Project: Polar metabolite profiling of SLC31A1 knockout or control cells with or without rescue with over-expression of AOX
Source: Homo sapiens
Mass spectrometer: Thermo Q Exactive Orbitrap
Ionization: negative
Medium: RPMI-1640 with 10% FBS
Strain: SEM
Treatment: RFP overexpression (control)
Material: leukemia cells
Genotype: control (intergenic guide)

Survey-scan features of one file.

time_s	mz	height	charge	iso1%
648	317.016	1.6e5	1	33
648	229.036	1.3e5	-	-
648	130.015	1.2e5	-	-
648	424.965	9.7e4	-	-
648	150.002	9.4e4	-	-
649	263.476	2.0e5	-	-
649	611.021	8.8e4	-	-
650	88.988	1.0e6	-	-
650	379.069	2.4e5	-	-
650	104.035	1.9e5	-	-
650	527.958	1.7e5	1	33
650	201.041	1.4e5	-	-
650	807.002	1.3e5	-	-
650	364.072	1.1e5	-	-
650	135.013	1.0e5	-	-
650	157.015	9.0e4	-	-
650	442.976	9.0e4	-	-
650	359.990	8.7e4	-	-
650	185.009	7.4e4	-	-
651	633.001	1.6e5	-	-
651	380.065	1.0e6	1	17
651	134.989	4.0e5	-	-
651	254.991	2.3e5	-	-
651	199.171	1.7e5	-	-
651	207.023	1.3e5	-	-
651	120.999	9.8e4	-	-
651	185.112	9.8e4	-	-
651	121.041	9.4e4	-	-
651	172.958	8.9e4	-	-
651	578.961	8.5e4	-	-
651	99.020	8.0e4	-	-
651	156.030	7.1e4	-	-
652	461.058	5.2e5	1	20
653	309.047	8.8e5	1	10
653	87.009	8.7e5	-	-
653	135.073	2.7e5	-	-
653	323.029	2.7e5	-	-
653	355.052	1.3e5	-	-
653	251.041	1.1e5	-	-
653	289.116	1.0e5	-	-
653	76.012	9.9e4	-	-
653	135.044	9.2e4	-	-
653	148.033	7.5e4	-	-
653	335.990	7.4e4	-	-
654	149.046	1.2e5	-	-
654	234.062	1.1e5	-	-
654	135.048	1.0e5	-	-
654	179.020	8.6e4	-	-
654	157.087	8.0e4	-	-
654	263.977	7.7e4	-	-
656	335.075	3.3e5	1	18
656	431.084	2.2e5	1	17
656	570.075	1.3e5	-	-
656	257.982	1.2e5	-	-
656	140.035	1.1e5	-	-
656	175.036	1.1e5	-	-
656	139.004	1.0e5	-	-
656	154.048	9.1e4	-	-
657	362.052	8.5e5	-	-
657	329.052	1.3e5	-	-
657	275.041	7.7e5	1	15
657	281.052	3.5e5	1	17
657	263.041	3.5e5	-	-
657	299.041	3.1e5	1	16
657	118.030	1.3e5	-	-
657	132.030	1.3e5	-	-
657	319.045	1.1e5	-	-
657	156.996	1.0e5	-	-
657	174.041	8.5e4	-	-
657	539.125	8.4e4	-	-
657	114.056	8.2e4	-	-
657	134.025	7.8e4	-	-
659	241.012	2.9e5	-	-
659	96.970	1.6e6	-	-
659	106.996	1.4e6	-	-
659	88.988	1.1e6	-	-
659	71.014	2.9e5	-	-
659	134.988	2.7e5	-	-
659	417.069	2.0e5	1	21
659	249.026	1.5e5	-	-
659	201.004	1.2e5	-	-
659	347.062	1.1e5	-	-
659	180.060	9.7e4	-	-
659	172.958	9.2e4	-	-
659	519.100	9.0e4	-	-
659	112.004	7.5e4	-	-
660	357.047	2.1e5	1	18
660	451.074	8.7e5	1	27
660	87.009	6.9e5	-	-
660	197.977	2.4e5	-	-
660	72.993	2.1e5	-	-
660	405.068	1.7e5	-	-
660	458.903	1.5e5	-	-
660	169.014	1.4e5	-	-
660	129.092	1.1e5	-	-
660	352.042	9.3e4	-	-
660	283.010	8.8e4	-	-
660	509.060	8.5e4	-	-
660	467.048	8.3e4	-	-
660	313.020	8.3e4	-	-
660	319.068	8.0e4	-	-
660	506.088	7.8e4	-	-
660	105.758	7.8e4	-	-
660	201.052	7.6e4	-	-
660	170.010	7.6e4	-	-
660	139.994	7.4e4	-	-
660	259.023	7.4e4	-	-
662	477.069	2.3e5	-	-
662	221.031	1.7e5	-	-
662	363.057	1.1e5	-	-
662	84.009	9.3e4	-	-
662	153.019	8.7e4	-	-
662	135.013	7.5e4	-	-
663	135.025	5.0e5	-	-
663	206.031	1.7e5	-	-
663	135.038	1.5e5	-	-
663	205.036	9.1e4	-	-
663	159.030	7.3e4	-	-
665	557.082	2.4e5	-	-
665	479.105	1.6e5	-	-
665	351.058	1.6e5	1	8
665	135.037	1.5e5	-	-
665	171.103	1.4e5	-	-
665	239.004	1.0e5	-	-
665	237.025	9.9e4	-	-
665	197.913	9.3e4	-	-
665	150.002	9.0e4	-	-
665	228.984	8.9e4	-	-
665	257.031	8.4e4	-	-
666	421.042	9.2e4	-	-
667	149.009	9.2e5	-	-
667	246.991	7.9e5	-	-
667	87.009	6.0e5	-	-
667	263.022	4.6e5	1	8
667	343.031	3.7e5	1	23
667	303.084	3.7e5	1	22
667	72.993	3.3e5	-	-
667	342.077	3.1e5	-	-
667	235.046	2.2e5	-	-
667	433.063	2.1e5	1	22
667	365.018	1.8e5	-	-
667	184.986	1.7e5	-	-
667	245.994	1.6e5	-	-
667	262.025	1.5e5	-	-
667	368.978	1.4e5	-	-
667	285.073	1.4e5	-	-
667	219.032	1.3e5	-	-
667	319.012	1.2e5	-	-
667	523.074	1.1e5	-	-
667	289.057	8.9e4	-	-
667	130.015	7.9e4	-	-
667	555.122	7.3e4	-	-
667	277.001	7.3e4	-	-
667	465.090	7.2e4	-	-
668	154.003	2.0e5	-	-
668	78.959	1.7e5	-	-
668	157.087	1.1e5	-	-
668	322.045	1.1e5	-	-
668	231.051	8.9e4	-	-
670	291.017	4.6e5	1	11
670	119.003	1.3e5	-	-
670	290.021	1.2e5	-	-
670	142.015	1.0e5	-	-
670	439.074	9.4e4	-	-
670	280.961	9.4e4	-	-
670	435.115	8.6e4	-	-
670	558.116	7.7e4	-	-
670	124.041	7.1e4	-	-
671	265.057	2.4e5	1	21
671	610.037	1.4e5	-	-
671	185.112	1.2e5	-	-
671	541.085	8.7e4	-	-
673	291.053	2.1e5	-	-
673	248.973	2.0e5	-	-
673	579.103	1.3e5	-	-
673	404.028	1.2e5	-	-
673	198.061	1.1e5	-	-
673	168.981	9.8e4	-	-
673	229.977	9.3e4	-	-
673	154.048	9.0e4	-	-
673	419.085	8.2e4	-	-
674	426.070	3.5e5	-	-
674	197.996	2.8e5	-	-
674	391.033	2.5e5	-	-
674	257.982	2.3e5	-	-
674	197.976	2.3e5	-	-
674	395.028	1.6e5	-	-
674	127.999	1.5e5	-	-
674	295.031	1.3e5	-	-
674	135.057	1.1e5	-	-
674	99.020	9.2e4	-	-
674	345.047	8.4e4	-	-
674	156.030	7.5e4	-	-
674	303.017	7.2e4	-	-
674	221.030	7.2e4	-	-
674	503.055	7.1e4	-	-
676	365.037	2.5e5	-	-
676	138.986	1.0e5	-	-
676	482.048	9.6e4	-	-
676	185.082	7.6e4	-	-
676	142.051	7.6e4	-	-
677	285.026	7.4e5	-	-
677	241.036	1.5e5	-	-
677	126.020	1.4e5	-	-
677	408.059	1.3e5	-	-
677	135.072	1.0e5	-	-
677	495.044	8.8e4	-	-
677	189.021	8.6e4	-	-
677	107.991	7.8e4	-	-
677	331.068	7.2e4	-	-
677	143.035	7.1e4	-	-
679	424.043	7.7e5	-	-
679	483.044	3.9e5	-	-
679	193.036	3.8e5	-	-
679	113.024	2.9e5	-	-
679	197.978	2.6e5	-	-
679	439.034	1.9e5	-	-
679	484.063	1.3e5	-	-
679	371.539	1.1e5	-	-
679	336.026	1.1e5	-	-
679	441.068	1.0e5	-	-
679	286.029	1.0e5	-	-
679	273.062	9.1e4	-	-
679	84.009	8.2e4	-	-
679	440.999	7.3e4	-	-
680	381.078	7.7e4	-	-
680	87.009	9.1e5	-	-
680	99.009	9.1e5	-	-
680	305.052	5.3e5	-	-
680	337.022	4.9e5	1	5
680	485.060	4.3e5	1	12
680	154.003	1.9e5	-	-
680	417.053	1.4e5	-	-
680	497.059	1.3e5	-	-
680	439.054	1.2e5	-	-
680	153.945	1.0e5	-	-
680	86.025	9.7e4	-	-
680	157.014	8.2e4	-	-
680	153.019	7.9e4	-	-
680	397.042	7.5e4	-	-
680	424.055	7.2e4	-	-
682	381.049	1.3e6	1	14
682	380.052	3.2e5	-	-
682	301.021	2.6e5	-	-
682	75.009	9.7e5	-	-
682	426.042	4.3e5	-	-
682	362.085	2.9e5	-	-
682	88.984	2.2e5	-	-
682	165.047	1.9e5	-	-
682	119.035	1.5e5	-	-
682	146.018	1.5e5	-	-
682	744.088	1.3e5	-	-
682	353.054	1.1e5	-	-
682	643.120	1.1e5	-	-
682	149.046	9.9e4	-	-
682	152.036	9.1e4	-	-
682	406.044	8.8e4	-	-
683	409.100	1.3e6	1	19
683	426.058	7.1e5	-	-
683	441.050	4.6e5	1	18
683	100.988	8.9e5	-	-
683	304.996	8.2e5	-	-
683	245.030	2.5e5	-	-
683	233.011	2.3e5	-	-
683	505.084	2.2e5	-	-
683	304.000	2.0e5	-	-
683	443.014	1.8e5	1	11
683	365.018	1.8e5	1	8
683	148.033	1.1e5	-	-
683	134.047	1.1e5	-	-
683	283.068	7.9e4	-	-
683	439.022	7.8e4	-	-
683	419.068	7.5e4	-	-
685	89.010	2.6e5	-	-
685	245.011	1.5e5	-	-
685	320.995	1.5e5	1	10
685	338.967	1.0e5	-	-
685	165.097	9.9e4	-	-
685	262.025	9.8e4	-	-
685	257.982	9.3e4	-	-
685	345.059	8.8e4	-	-
685	232.015	8.4e4	-	-
685	651.077	7.9e4	1	28
685	296.026	7.7e4	-	-
685	168.984	7.5e4	-	-
686	306.016	1.1e6	-	-
686	263.022	3.3e5	-	-
686	321.009	2.5e5	1	21
686	261.006	1.8e5	-	-
686	418.960	1.3e5	1	15
686	128.968	6.5e5	1	13
686	290.948	4.3e5	1	16
686	322.971	3.5e5	-	-
686	132.995	2.7e5	-	-
686	340.983	2.5e5	-	-
686	200.953	2.2e5	-	-
686	254.991	1.8e5	-	-
686	155.035	1.7e5	-	-
686	221.939	1.7e5	-	-
686	441.089	9.7e4	-	-
686	164.984	9.7e4	-	-
686	365.055	9.6e4	-	-
686	310.050	9.6e4	-	-
686	149.955	9.2e4	-	-
686	250.950	7.7e4	-	-
688	399.058	1.1e5	1	15
688	148.955	1.4e6	-	-
688	215.056	2.7e5	-	-
688	110.970	2.6e5	-	-
688	467.086	2.2e5	1	26
688	336.058	1.9e5	-	-
688	410.991	1.5e5	1	28
688	201.041	1.4e5	-	-
688	186.965	1.4e5	-	-
688	202.942	1.3e5	-	-
688	375.058	1.3e5	-	-
688	179.020	9.5e4	-	-
688	531.033	8.7e4	1	56
688	88.982	8.2e4	-	-
688	185.009	8.0e4	-	-
690	298.917	1.0e6	1	9
690	204.999	8.9e5	-	-
690	87.009	8.8e5	-	-
690	409.044	8.4e5	1	16
690	88.985	4.0e5	-	-
690	364.053	3.1e5	-	-
690	235.027	2.4e5	-	-
690	204.980	2.0e5	-	-
690	109.041	1.7e5	-	-
690	305.063	1.5e5	-	-
690	161.026	1.2e5	-	-
690	251.078	1.1e5	-	-
690	131.999	7.4e4	-	-
690	181.992	7.2e4	-	-
691	203.020	9.6e5	-	-
691	88.991	4.5e5	-	-
691	112.988	3.1e5	-	-
691	197.996	3.0e5	-	-
691	200.966	1.9e5	-	-
691	588.076	1.6e5	-	-
691	277.018	1.4e5	-	-
691	137.036	1.3e5	-	-
691	273.006	1.1e5	-	-
691	289.001	9.9e4	-	-
691	88.992	8.9e4	-	-
691	101.061	8.0e4	-	-
693	75.009	8.3e5	-	-
693	185.112	1.1e5	-	-
693	197.913	1.1e5	-	-
693	86.025	8.7e4	-	-
694	88.985	2.5e5	-	-
694	259.008	7.5e4	-	-
694	185.082	7.4e4	-	-
696	303.036	3.4e5	1	14
696	210.973	2.5e5	-	-
696	408.047	2.0e5	-	-
696	611.151	1.9e5	1	19
696	363.094	1.7e5	1	21
696	187.025	1.7e5	-	-
696	292.068	1.0e5	-	-
696	157.051	7.5e4	-	-
696	185.987	7.4e4	-	-
697	306.986	1.3e6	1	16
697	423.023	7.6e5	-	-
697	259.986	2.7e5	-	-
697	364.992	2.7e5	1	10
697	335.008	1.6e5	-	-
697	235.010	1.3e5	-	-
697	260.992	1.1e5	-	-
697	378.037	9.3e4	-	-
697	393.048	8.3e4	-	-
697	425.095	4.9e5	-	-
697	265.020	2.5e5	-	-
697	350.976	2.0e5	-	-
697	461.095	9.9e4	-	-
697	269.015	9.9e4	-	-
697	452.082	9.7e4	-	-
697	161.046	8.4e4	-	-
697	190.036	8.1e4	-	-
697	157.087	8.1e4	-	-
697	744.088	7.5e4	-	-
697	123.057	7.2e4	-	-
698	288.950	1.4e5	-	-
698	611.114	1.2e5	-	-
699	617.157	3.1e5	-	-
699	231.051	1.1e5	-	-
699	143.035	1.1e5	-	-
700	118.942	1.3e5	-	-
700	306.998	9.9e4	-	-
700	308.073	9.8e4	-	-
700	328.980	9.7e4	-	-
700	261.073	9.4e4	-	-
700	281.015	9.2e4	-	-
700	153.946	8.8e4	-	-
702	96.960	1.4e6	-	-
702	313.004	7.4e5	1	8
702	198.004	6.3e5	1	12
702	293.052	4.7e5	1	12
702	108.004	4.2e5	-	-
702	186.005	3.4e5	-	-
